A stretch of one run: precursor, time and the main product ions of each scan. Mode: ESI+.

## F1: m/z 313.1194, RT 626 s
117.1408 / 52 | 138.8218 / 51 | 175.0152 / 245 | 197.2392 / 59 | 227.0468 / 173 | 255.8894 / 282 | 257.0558 / 289 | 258.2638 / 60 | 271.1665 / 332 | 273.9004 / 72 | 283.8858 / 66 | 313.1196 / 999

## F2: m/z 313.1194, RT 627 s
83.0638 / 438 | 161.1091 / 87 | 173.1156 / 78 | 175.2109 / 106 | 185.2051 / 92 | 193.1219 / 127 | 205.2048 / 80 | 225.2505 / 110 | 239.2874 / 174 | 250.0115 / 72 | 253.3066 / 431 | 257.0867 / 514 | 259.2972 / 79 | 271.3110 / 541 | 281.2836 / 174 | 285.2494 / 199 | 295.2612 / 999 | 304.8268 / 199

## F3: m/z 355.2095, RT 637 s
103.0798 / 141 | 124.0928 / 105 | 170.0957 / 226 | 174.0909 / 79 | 190.1883 / 134 | 197.1200 / 68 | 199.1901 / 199 | 229.2009 / 153 | 251.2622 / 84 | 266.9724 / 78 | 294.3119 / 96 | 295.3261 / 339 | 313.3604 / 99 | 320.3063 / 97 | 325.1484 / 212 | 336.2257 / 78 | 337.3839 / 999 | 338.3279 / 108

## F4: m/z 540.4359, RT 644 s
277.1912 / 41 | 313.3144 / 264 | 331.3019 / 267 | 472.8357 / 84 | 478.3716 / 999 | 479.1566 / 65 | 482.5399 / 30 | 488.1328 / 108 | 522.5442 / 57 | 523.4869 / 239 | 529.3861 / 30

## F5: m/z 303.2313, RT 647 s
136.0300 / 41 | 183.1657 / 135 | 185.1652 / 51 | 187.1500 / 50 | 193.2063 / 42 | 201.1774 / 69 | 205.1657 / 47 | 211.2297 / 55 | 219.1849 / 83 | 221.1274 / 75 | 233.2115 / 92 | 245.0444 / 53 | 257.2134 / 243 | 259.9144 / 51 | 261.1538 / 85 | 267.2180 / 233 | 285.2280 / 999 | 286.2028 / 124

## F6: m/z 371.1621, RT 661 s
129.0031 / 487 | 147.0823 / 298 | 209.2059 / 136 | 241.0045 / 435 | 259.2227 / 635 | 268.2506 / 922 | 279.2006 / 232 | 281.0880 / 179 | 297.2508 / 707 | 311.3240 / 831 | 314.0832 / 241 | 315.1343 / 999 | 325.1563 / 149 | 327.3250 / 252 | 343.1939 / 398 | 353.3104 / 652 | 354.4043 / 206 | 355.2062 / 206

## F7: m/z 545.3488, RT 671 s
256.1259 / 311 | 335.2698 / 440 | 352.2733 / 315 | 372.0345 / 516 | 374.2995 / 324 | 438.2694 / 355 | 457.7825 / 320 | 458.7530 / 331 | 459.8994 / 539 | 478.5817 / 362 | 484.3855 / 426 | 485.2201 / 723 | 491.1935 / 929 | 495.6925 / 482 | 502.8420 / 419 | 526.7365 / 372 | 527.4144 / 999 | 528.4885 / 324

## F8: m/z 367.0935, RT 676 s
159.0187 / 84 | 160.1355 / 71 | 232.2141 / 83 | 282.1336 / 45 | 283.3277 / 47 | 293.2465 / 64 | 295.3625 / 56 | 306.1805 / 43 | 307.2200 / 362 | 309.1620 / 999 | 310.1446 / 42 | 324.9825 / 61 | 331.2744 / 257 | 340.0930 / 302 | 349.3721 / 806 | 350.0958 / 84 | 351.2485 / 114 | 358.3258 / 112

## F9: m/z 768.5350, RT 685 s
184.1004 / 386 | 302.2225 / 62 | 385.3137 / 263 | 467.4493 / 999 | 468.4510 / 40 | 482.3087 / 31 | 585.3780 / 48 | 627.5970 / 679 | 668.5507 / 120 | 669.5269 / 82 | 709.5464 / 45 | 713.0206 / 36 | 750.6337 / 61 | 751.6230 / 45 | 756.1316 / 54 | 759.2608 / 44

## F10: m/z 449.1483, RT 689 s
347.7535 / 39 | 356.1544 / 323 | 356.8867 / 47 | 370.8742 / 103 | 389.1997 / 31 | 393.1572 / 999 | 408.3458 / 31 | 431.4015 / 61

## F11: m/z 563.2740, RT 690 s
337.3026 / 232 | 377.0287 / 158 | 454.4216 / 145 | 462.9908 / 272 | 464.8011 / 148 | 470.9353 / 311 | 480.8303 / 202 | 487.9808 / 189 | 495.3663 / 227 | 497.6041 / 999 | 502.9317 / 667 | 505.8365 / 223 | 519.3113 / 198 | 521.1538 / 161 | 526.7037 / 155 | 527.4800 / 159 | 545.4744 / 267 | 554.3672 / 508

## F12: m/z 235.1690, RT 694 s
85.0958 / 217 | 118.0510 / 476 | 119.0939 / 85 | 122.9996 / 92 | 124.9445 / 69 | 133.0729 / 66 | 137.0853 / 93 | 147.0988 / 58 | 151.0898 / 108 | 153.0800 / 110 | 165.1267 / 57 | 171.1138 / 45 | 175.1921 / 160 | 178.0999 / 111 | 180.0342 / 79 | 189.1354 / 82 | 193.1391 / 453 | 217.2078 / 999

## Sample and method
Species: Papio anubis
Acquired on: LTQ Orbitrap Velos (Thermo Scientific)
Preparation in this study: Lipid extraction from fetal left ventricle tissue; nanoACQUITY UPLC HSS T3 reverse-phase column, positive ESI, LTQ Orbitrap Velos, m/z 200-2000.
Material: fetal cardiac tissue
Study: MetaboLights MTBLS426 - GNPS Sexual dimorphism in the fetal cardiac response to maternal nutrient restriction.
